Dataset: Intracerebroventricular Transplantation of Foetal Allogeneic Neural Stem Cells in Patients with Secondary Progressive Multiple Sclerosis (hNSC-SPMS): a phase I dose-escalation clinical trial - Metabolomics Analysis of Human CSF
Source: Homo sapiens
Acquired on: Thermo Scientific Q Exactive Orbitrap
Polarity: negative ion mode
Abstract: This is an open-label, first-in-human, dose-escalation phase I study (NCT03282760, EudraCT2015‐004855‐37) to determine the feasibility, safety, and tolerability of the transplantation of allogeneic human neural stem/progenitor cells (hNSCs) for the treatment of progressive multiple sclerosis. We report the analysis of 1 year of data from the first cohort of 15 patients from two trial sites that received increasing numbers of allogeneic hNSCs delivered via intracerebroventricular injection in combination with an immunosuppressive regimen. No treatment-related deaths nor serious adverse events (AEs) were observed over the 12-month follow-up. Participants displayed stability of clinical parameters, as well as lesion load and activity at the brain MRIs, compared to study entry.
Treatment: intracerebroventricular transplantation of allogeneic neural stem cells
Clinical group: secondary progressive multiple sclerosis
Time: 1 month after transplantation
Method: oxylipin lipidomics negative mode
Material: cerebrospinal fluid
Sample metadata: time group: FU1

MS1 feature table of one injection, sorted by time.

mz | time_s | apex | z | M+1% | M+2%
301.0232 | 260 | 2.3e5 | - | - | -
317.0714 | 260 | 2.1e5 | - | - | -
627.1646 | 260 | 1.4e5 | 1 | 59 | 34
269.0340 | 260 | 1.2e5 | - | - | -
387.0971 | 260 | 1.1e5 | - | - | -
211.0458 | 260 | 9.3e4 | - | - | -
425.0535 | 260 | 7.0e4 | 1 | 39 | -
312.4975 | 260 | 5.6e4 | - | - | -
416.0020 | 260 | 4.4e4 | 1 | 42 | -
558.0174 | 260 | 3.6e4 | - | - | -
353.0487 | 260 | 3.6e4 | - | - | -
318.9804 | 260 | 3.3e4 | - | - | -
413.0028 | 260 | 3.3e4 | - | - | -
456.3445 | 260 | 2.7e4 | - | - | -
415.0037 | 260 | 2.6e4 | - | - | -
541.0364 | 260 | 2.5e4 | - | - | -
381.0654 | 260 | 2.3e4 | - | - | -
463.0592 | 261 | 1.2e5 | 1 | 37 | 26
517.0462 | 261 | 7.9e4 | 1 | 31 | 48
313.6563 | 261 | 7.0e4 | - | - | -
459.0070 | 261 | 6.4e4 | 1 | 27 | -
437.0245 | 261 | 3.7e4 | - | - | -
527.0749 | 261 | 2.5e4 | - | - | -
291.1607 | 261 | 3.5e4 | - | - | -
521.0826 | 262 | 1.7e5 | 1 | 48 | 29
409.2725 | 262 | 8.9e4 | 1 | 19 | 28
585.0987 | 262 | 6.9e4 | 1 | 53 | 30
575.0701 | 262 | 4.4e4 | 1 | 53 | -
785.5070 | 262 | 2.1e4 | - | - | -
367.0140 | 262 | 3.0e4 | - | - | -
567.0884 | 262 | 2.3e4 | 1 | 48 | -
407.2569 | 262 | 8.7e4 | - | - | -
323.1681 | 262 | 2.1e4 | - | - | -
524.0808 | 263 | 2.0e4 | - | - | -
377.2729 | 263 | 2.5e5 | - | - | -
224.0314 | 263 | 1.6e5 | - | - | -
226.9864 | 263 | 6.8e4 | - | - | -
357.0140 | 264 | 2.3e5 | 1 | 31 | -
179.0190 | 264 | 1.5e5 | - | - | -
164.5878 | 264 | 1.5e5 | - | - | -
193.0351 | 264 | 1.3e5 | - | - | -
358.9930 | 264 | 1.2e5 | - | - | -
282.9948 | 264 | 1.0e5 | - | - | -
141.0656 | 264 | 9.4e4 | - | - | -
145.0493 | 264 | 8.7e4 | - | - | -
487.0214 | 264 | 7.9e4 | - | - | -
136.0466 | 264 | 7.2e4 | - | - | -
153.0019 | 264 | 2.6e5 | - | - | -
168.0188 | 264 | 2.4e5 | - | - | -
136.9719 | 264 | 1.7e5 | - | - | -
427.0680 | 264 | 1.6e5 | 1 | 27 | -
233.0280 | 264 | 1.3e5 | - | - | -
195.0143 | 264 | 1.2e5 | - | - | -
477.1288 | 264 | 1.2e5 | 1 | 50 | -
212.0451 | 264 | 8.2e4 | - | - | -
151.9872 | 264 | 6.9e4 | - | - | -
532.0193 | 264 | 6.8e4 | - | - | -
233.0154 | 264 | 5.5e4 | - | - | -
411.0187 | 264 | 5.3e4 | - | - | -
165.8155 | 264 | 1.5e5 | - | - | -
152.9671 | 264 | 1.2e5 | - | - | -
409.0217 | 264 | 1.1e5 | - | - | -
166.7746 | 264 | 9.9e4 | - | - | -
166.8111 | 264 | 7.5e4 | - | - | -
378.2760 | 264 | 7.1e4 | - | - | -
213.0248 | 264 | 6.8e4 | - | - | -
165.5556 | 264 | 6.3e4 | - | - | -
465.1111 | 264 | 5.0e4 | - | - | -
132.9730 | 264 | 4.8e4 | - | - | -
213.0423 | 265 | 7.2e4 | - | - | -
132.9765 | 265 | 6.4e4 | - | - | -
165.4922 | 265 | 5.1e4 | - | - | -
632.0356 | 265 | 1.3e5 | 1 | 56 | -
455.0718 | 265 | 9.6e4 | - | - | -
136.0504 | 265 | 7.0e4 | - | - | -
447.0816 | 265 | 6.4e4 | - | - | -
221.1542 | 265 | 2.9e5 | 1 | 21 | -
101.9323 | 265 | 7.7e4 | - | - | -
120.0554 | 265 | 7.4e4 | - | - | -
311.2591 | 265 | 5.9e4 | - | - | -
199.1333 | 265 | 5.5e4 | - | - | -
729.3651 | 265 | 5.2e4 | - | - | -
583.1383 | 265 | 4.9e4 | - | - | -
499.0898 | 265 | 4.4e4 | - | - | -
162.8926 | 266 | 6.5e4 | - | - | -
248.9603 | 266 | 5.2e4 | - | - | -
159.8928 | 266 | 3.6e4 | - | - | -
658.1583 | 266 | 3.1e4 | - | - | -
137.0263 | 266 | 1.8e5 | - | - | -
250.1446 | 266 | 8.8e4 | - | - | -
497.0929 | 266 | 7.3e4 | - | - | -
377.0393 | 266 | 5.2e4 | - | - | -
283.2644 | 266 | 4.9e4 | - | - | -
255.1964 | 266 | 3.6e4 | - | - | -
645.0658 | 267 | 2.1e5 | 1 | 53 | -
635.0370 | 267 | 1.3e5 | 1 | 35 | 46
523.0616 | 267 | 8.6e4 | 1 | 45 | -
178.0977 | 267 | 5.3e4 | - | - | -
441.0322 | 267 | 2.9e4 | - | - | -
583.4327 | 267 | 9.5e4 | - | - | -
493.0694 | 267 | 3.5e4 | - | - | -
134.0348 | 267 | 3.2e4 | - | - | -
108.0441 | 267 | 2.9e4 | - | - | -
112.0390 | 267 | 2.3e4 | - | - | -
180.9722 | 268 | 1.3e5 | - | - | -
667.0474 | 268 | 7.9e4 | - | - | -
369.1268 | 268 | 7.2e4 | - | - | -
302.0052 | 268 | 5.7e4 | - | - | -
266.9633 | 268 | 5.5e4 | - | - | -
421.0307 | 268 | 5.0e4 | - | - | -
233.9238 | 268 | 4.6e4 | - | - | -
275.1688 | 268 | 4.4e4 | - | - | -
347.0114 | 268 | 2.9e5 | - | - | -
453.0370 | 268 | 2.4e5 | 1 | 38 | -
465.0552 | 268 | 2.0e5 | - | - | -
350.9704 | 268 | 2.0e5 | - | - | -
539.0940 | 268 | 1.9e5 | - | - | -
208.9750 | 268 | 1.9e5 | - | - | -
388.2711 | 268 | 1.8e5 | - | - | -
274.9716 | 268 | 1.6e5 | - | - | -
689.1110 | 268 | 1.5e5 | 1 | 67 | 47
305.9637 | 268 | 1.2e5 | - | - | -
440.0752 | 268 | 1.0e5 | - | - | -
647.0640 | 268 | 8.9e4 | 1 | 46 | -
306.9613 | 268 | 8.7e4 | - | - | -
717.1053 | 268 | 8.4e4 | - | - | -
483.0592 | 268 | 6.9e4 | - | - | -
389.2890 | 268 | 6.3e4 | - | - | -
349.0087 | 268 | 5.8e4 | - | - | -
489.1095 | 268 | 5.2e4 | - | - | -
534.9657 | 268 | 5.1e4 | - | - | -
719.1040 | 268 | 5.1e4 | - | - | -
360.9720 | 268 | 4.7e4 | - | - | -
102.7793 | 268 | 4.7e4 | - | - | -
159.0653 | 268 | 4.7e4 | - | - | -
593.0382 | 268 | 4.6e4 | - | - | -
266.9563 | 268 | 4.5e4 | - | - | -
535.1341 | 268 | 3.7e4 | - | - | -
160.9728 | 268 | 3.4e4 | - | - | -
227.9859 | 268 | 2.9e4 | - | - | -
104.9525 | 268 | 1.9e4 | - | - | -
129.9745 | 268 | 1.9e4 | - | - | -
232.9244 | 269 | 3.1e5 | - | - | -
701.2523 | 269 | 2.4e5 | 1 | 41 | 32
452.0722 | 269 | 2.4e5 | 1 | 29 | -
226.9864 | 269 | 2.2e5 | - | - | -
503.0690 | 269 | 2.2e5 | 1 | 34 | -
465.0922 | 269 | 2.1e5 | 1 | 30 | -
761.1508 | 269 | 1.7e5 | 1 | 61 | 54
363.0422 | 269 | 1.7e5 | - | - | -
507.1390 | 269 | 1.6e5 | 1 | 30 | -
433.0128 | 269 | 1.5e5 | 1 | 33 | -
501.0510 | 269 | 1.5e5 | 1 | 28 | 34
389.8703 | 269 | 1.4e5 | - | - | -
457.0510 | 269 | 1.4e5 | 1 | 30 | -
527.0196 | 269 | 1.3e5 | 1 | 38 | -
287.0441 | 269 | 1.3e5 | - | - | -
171.0264 | 269 | 9.5e4 | - | - | -
491.0897 | 269 | 9.0e4 | - | - | -
525.0392 | 269 | 8.9e4 | 1 | 48 | -
641.1076 | 269 | 8.3e4 | - | - | -
244.9971 | 269 | 8.0e4 | - | - | -
431.1236 | 269 | 7.8e4 | - | - | -
443.0120 | 269 | 7.6e4 | - | - | -
405.0884 | 269 | 7.4e4 | - | - | -
473.0291 | 269 | 7.2e4 | - | - | -
505.0514 | 269 | 7.0e4 | - | - | -
507.1033 | 269 | 6.3e4 | - | - | -
530.0038 | 269 | 6.3e4 | - | - | -
491.1072 | 269 | 6.3e4 | - | - | -
480.9735 | 269 | 5.3e4 | - | - | -
655.0677 | 269 | 5.2e4 | - | - | -
558.9896 | 269 | 5.2e4 | - | - | -
505.1248 | 269 | 4.9e4 | - | - | -
156.9800 | 269 | 4.4e4 | - | - | -
584.4358 | 269 | 4.3e4 | - | - | -
227.1649 | 269 | 4.3e4 | - | - | -
323.2198 | 269 | 3.6e4 | - | - | -
301.0057 | 269 | 2.3e5 | - | - | -
477.0932 | 269 | 1.6e5 | - | - | -
279.1635 | 269 | 1.4e5 | - | - | -
417.0704 | 269 | 1.4e5 | - | - | -
487.0537 | 269 | 9.1e4 | - | - | -
634.0147 | 269 | 8.5e4 | - | - | -
302.9852 | 269 | 8.5e4 | - | - | -
478.0899 | 269 | 8.4e4 | - | - | -
469.0433 | 269 | 7.9e4 | - | - | -
240.0636 | 269 | 7.6e4 | - | - | -
348.0103 | 269 | 7.4e4 | - | - | -
569.0666 | 269 | 6.3e4 | - | - | -
128.9583 | 269 | 5.2e4 | - | - | -
145.0858 | 269 | 4.9e4 | - | - | -
246.9864 | 269 | 3.4e4 | - | - | -
256.2362 | 269 | 3.0e4 | - | - | -
379.1558 | 269 | 1.7e5 | 1 | 31 | -
488.1079 | 269 | 8.1e4 | - | - | -
102.9554 | 269 | 7.1e4 | - | - | -
389.8775 | 269 | 2.5e5 | 1 | 34 | -
451.0229 | 269 | 7.2e4 | - | - | -
489.0009 | 269 | 4.8e4 | - | - | -
138.0549 | 269 | 3.5e4 | - | - | -
117.0180 | 269 | 2.5e4 | - | - | -
159.1017 | 269 | 2.4e4 | - | - | -
248.0799 | 269 | 2.2e4 | - | - | -
136.0504 | 269 | 2.1e4 | - | - | -
353.2008 | 270 | 1.8e5 | 1 | 13 | -
523.0616 | 270 | 1.4e5 | 1 | 37 | -
313.2383 | 270 | 5.3e4 | - | - | -
583.1383 | 270 | 4.5e4 | - | - | -
249.1493 | 270 | 3.7e4 | - | - | -
131.0702 | 270 | 3.6e4 | - | - | -
215.1284 | 270 | 2.8e4 | - | - | -
372.0658 | 270 | 3.0e4 | - | - | -
127.0365 | 270 | 2.5e4 | - | - | -
132.9222 | 270 | 2.4e4 | - | - | -
199.0970 | 270 | 2.0e4 | - | - | -
125.0708 | 271 | 3.7e4 | - | - | -
144.0655 | 271 | 2.7e4 | - | - | -
241.1807 | 271 | 3.8e4 | - | - | -
153.1023 | 271 | 3.5e4 | - | - | -
729.4798 | 271 | 3.4e4 | 1 | 63 | -
410.0214 | 271 | 2.9e4 | - | - | -
323.1687 | 271 | 2.9e4 | - | - | -
182.0814 | 271 | 2.3e4 | - | - | -
408.2606 | 271 | 2.1e4 | - | - | -
447.0642 | 271 | 2.5e5 | 1 | 44 | 26
411.0196 | 271 | 5.5e4 | 1 | 33 | -
423.0445 | 271 | 5.1e4 | - | - | -
146.9223 | 271 | 3.0e4 | - | - | -
161.0446 | 271 | 2.6e4 | - | - | -
479.0180 | 271 | 2.6e4 | - | - | -
163.0867 | 271 | 2.3e4 | - | - | -
257.2121 | 271 | 2.3e4 | - | - | -
298.2468 | 271 | 2.2e4 | - | - | -
270.2156 | 271 | 2.0e4 | - | - | -
132.0555 | 271 | 2.0e4 | - | - | -
489.2140 | 272 | 3.0e5 | 1 | 26 | -
397.2263 | 272 | 7.5e4 | 1 | 26 | -
226.0064 | 272 | 4.2e4 | - | - | -
463.0773 | 272 | 3.7e4 | - | - | -
533.2408 | 272 | 2.5e4 | - | - | -
479.1851 | 272 | 5.4e4 | - | - | -
557.2015 | 272 | 4.7e4 | - | - | -
441.2523 | 272 | 3.7e4 | - | - | -
313.0431 | 272 | 3.3e4 | - | - | -
521.1529 | 272 | 2.5e4 | - | - | -
112.0391 | 272 | 2.5e4 | - | - | -
164.8946 | 272 | 2.5e4 | - | - | -
485.2788 | 272 | 2.1e4 | - | - | -
345.1321 | 272 | 5.7e4 | - | - | -
289.9369 | 272 | 2.6e4 | - | - | -
357.2280 | 272 | 2.2e4 | - | - | -
149.1982 | 273 | 3.2e4 | - | - | -
327.0940 | 273 | 2.6e4 | - | - | -
168.1021 | 273 | 2.3e4 | - | - | -
341.2697 | 273 | 4.8e4 | 1 | 26 | -
525.0403 | 273 | 3.2e4 | 1 | 46 | -
789.4226 | 273 | 2.2e4 | - | - | -
385.2598 | 273 | 2.0e4 | - | - | -
113.0707 | 274 | 1.7e5 | - | - | -
485.0202 | 274 | 3.1e4 | - | - | -
153.0659 | 274 | 2.3e4 | - | - | -
229.1805 | 274 | 2.1e4 | - | - | -
571.1116 | 274 | 2.1e4 | - | - | -
291.2003 | 274 | 3.0e4 | - | - | -
179.0555 | 274 | 2.9e4 | - | - | -
405.0349 | 274 | 2.3e4 | - | - | -
242.9432 | 274 | 2.2e4 | - | - | -
133.0396 | 274 | 2.1e4 | - | - | -
204.9399 | 274 | 2.0e4 | - | - | -
407.2570 | 275 | 1.2e5 | 1 | 27 | 32
160.8917 | 275 | 4.2e4 | - | - | -
730.1793 | 275 | 3.6e4 | 1 | 75 | -
201.0374 | 275 | 2.7e4 | - | - | -
158.8921 | 275 | 2.2e4 | - | - | -
409.2728 | 275 | 8.4e4 | 1 | 24 | 39
523.0619 | 275 | 5.1e4 | 1 | 55 | -
303.9887 | 275 | 3.2e4 | - | - | -
583.4330 | 275 | 2.9e4 | 1 | 36 | -
305.1759 | 276 | 1.8e5 | 1 | 21 | -
373.1632 | 276 | 2.1e4 | - | - | -
503.2863 | 276 | 3.1e4 | - | - | -
233.0281 | 276 | 2.8e4 | - | - | -
307.0472 | 277 | 3.9e4 | - | - | -
576.0887 | 277 | 3.2e4 | 1 | 42 | -
411.1579 | 277 | 3.2e4 | - | - | -
249.9780 | 277 | 2.2e4 | - | - | -
300.0432 | 277 | 1.1e5 | 1 | 9 | -
433.0119 | 277 | 7.6e4 | - | - | -
588.3311 | 277 | 6.4e4 | 1 | 30 | -
425.0711 | 277 | 6.0e4 | 1 | 24 | -
317.0542 | 277 | 5.5e4 | - | - | -
301.0409 | 277 | 4.4e4 | - | - | -
424.0746 | 277 | 3.7e4 | - | - | -
297.5828 | 277 | 3.2e4 | - | - | -
223.3761 | 277 | 2.9e4 | - | - | -
365.0347 | 277 | 2.7e4 | - | - | -
199.1697 | 277 | 2.5e4 | - | - | -
295.2280 | 277 | 2.3e4 | - | - | -
243.1964 | 277 | 9.7e4 | 1 | 12 | -
316.0569 | 277 | 6.9e4 | - | - | -
479.0174 | 277 | 4.5e4 | 1 | 35 | -
524.2781 | 277 | 2.6e4 | - | - | -
173.1174 | 278 | 3.0e4 | - | - | -
291.0161 | 278 | 2.2e4 | - | - | -
635.0372 | 278 | 3.2e5 | 1 | 52 | 69
645.0660 | 278 | 2.3e5 | 1 | 54 | 39
418.9583 | 278 | 1.2e5 | 1 | 34 | 22
759.0435 | 278 | 5.9e4 | - | - | -
689.0927 | 278 | 5.7e4 | 1 | 70 | 35
576.9975 | 278 | 5.1e4 | 1 | 57 | 27
760.0440 | 278 | 5.0e4 | 1 | 53 | 20
434.0122 | 278 | 2.9e4 | - | - | -
662.0558 | 278 | 2.8e4 | 1 | 61 | -
683.0930 | 278 | 2.5e4 | 1 | 46 | -
159.0085 | 278 | 2.3e4 | - | - | -
667.0482 | 279 | 1.2e5 | 1 | 47 | 40
159.9779 | 279 | 3.1e4 | - | - | -
581.0496 | 279 | 2.9e4 | - | - | -
713.0533 | 279 | 2.6e4 | 1 | 64 | 40
205.1592 | 279 | 6.3e4 | - | - | -
564.3577 | 279 | 1.9e4 | - | - | -
165.2616 | 279 | 3.6e4 | - | - | -
285.2071 | 279 | 2.7e4 | - | - | -
282.9951 | 280 | 1.3e5 | - | - | -
564.3310 | 280 | 5.0e4 | 1 | 28 | -
499.0720 | 280 | 4.1e4 | - | - | -
164.8193 | 280 | 2.9e4 | - | - | -
512.2369 | 280 | 2.6e4 | - | - | -
569.0676 | 280 | 2.3e4 | - | - | -
222.6795 | 280 | 2.2e4 | - | - | -
573.0908 | 280 | 1.3e5 | 1 | 47 | 64
403.0921 | 280 | 4.9e4 | - | - | -
379.1890 | 280 | 4.1e4 | - | - | -
537.1142 | 280 | 4.1e4 | 1 | 57 | -
150.0010 | 280 | 3.9e4 | - | - | -
627.1463 | 280 | 3.1e4 | 1 | 51 | -
243.0356 | 280 | 2.7e4 | - | - | -
449.0977 | 280 | 2.4e4 | - | - | -
583.1196 | 281 | 2.7e5 | 1 | 47 | 31
241.0388 | 281 | 1.9e5 | - | - | -
335.1900 | 281 | 8.5e4 | 1 | 22 | 21
317.0369 | 281 | 4.7e4 | - | - | -
323.1900 | 281 | 4.7e4 | - | - | -
242.0377 | 281 | 2.5e4 | - | - | -
577.0859 | 281 | 1.9e4 | - | - | -
399.2751 | 281 | 4.1e4 | - | - | -
506.0518 | 281 | 3.3e4 | - | - | -
166.0864 | 281 | 3.1e4 | - | - | -
315.2542 | 281 | 2.2e4 | - | - | -
436.9709 | 281 | 2.0e4 | - | - | -
423.1934 | 281 | 1.9e4 | - | - | -
527.0206 | 281 | 4.5e4 | 1 | 46 | 32
116.9196 | 281 | 3.2e4 | - | - | -
495.0490 | 282 | 2.6e5 | 1 | 40 | 24
115.9194 | 282 | 2.3e5 | - | - | -
299.2592 | 282 | 1.7e5 | 1 | 16 | -
449.0435 | 282 | 9.3e4 | 1 | 34 | 23
485.0200 | 282 | 4.9e4 | 1 | 33 | 54
255.1965 | 282 | 3.7e4 | - | - | -
283.1918 | 282 | 1.9e4 | - | - | -
259.1189 | 282 | 4.2e4 | - | - | -
560.3805 | 282 | 2.0e4 | - | - | -
493.0697 | 283 | 1.5e5 | 1 | 40 | 22
389.0410 | 283 | 4.1e4 | 1 | 33 | -
383.1430 | 283 | 3.4e4 | - | - | -
485.0382 | 283 | 1.9e4 | - | - | -
327.1905 | 284 | 4.7e4 | - | - | -
483.0409 | 284 | 3.5e4 | - | - | -
461.1588 | 284 | 2.6e4 | - | - | -
327.2542 | 284 | 2.2e4 | - | - | -
125.0344 | 284 | 2.5e4 | - | - | -
393.1719 | 284 | 1.7e5 | 1 | 20 | -
499.0720 | 284 | 4.4e4 | 1 | 41 | 60
509.1004 | 284 | 3.5e4 | - | - | -
333.1380 | 285 | 3.6e4 | - | - | -
653.3018 | 285 | 3.5e4 | 1 | 45 | -
361.1668 | 285 | 3.0e4 | - | - | -
379.1434 | 285 | 2.1e4 | - | - | -
367.2162 | 285 | 2.0e4 | - | - | -
451.0227 | 286 | 2.9e4 | - | - | -
523.0621 | 286 | 3.1e5 | 1 | 40 | 29
295.0316 | 286 | 2.2e4 | - | - | -
559.0388 | 286 | 2.0e4 | - | - | -
567.4380 | 287 | 3.3e5 | 1 | 36 | 8
659.1181 | 287 | 1.3e5 | 1 | 65 | 35
271.2280 | 287 | 1.1e5 | 1 | 18 | -
525.0409 | 287 | 7.9e4 | 1 | 44 | 32
649.0890 | 287 | 5.1e4 | 1 | 59 | 71
635.4256 | 287 | 4.9e4 | 1 | 44 | -
571.0466 | 287 | 2.7e4 | - | - | -
434.9908 | 287 | 2.6e4 | - | - | -
161.8931 | 287 | 2.3e4 | - | - | -
595.1008 | 287 | 1.9e4 | - | - | -
583.0286 | 287 | 2.7e4 | - | - | -
585.4486 | 287 | 2.0e4 | 1 | 52 | -
402.2462 | 287 | 4.0e4 | - | - | -
331.0526 | 288 | 2.5e5 | - | - | -
493.1242 | 288 | 1.1e5 | 1 | 41 | 20
339.2905 | 288 | 7.9e4 | 1 | 21 | -
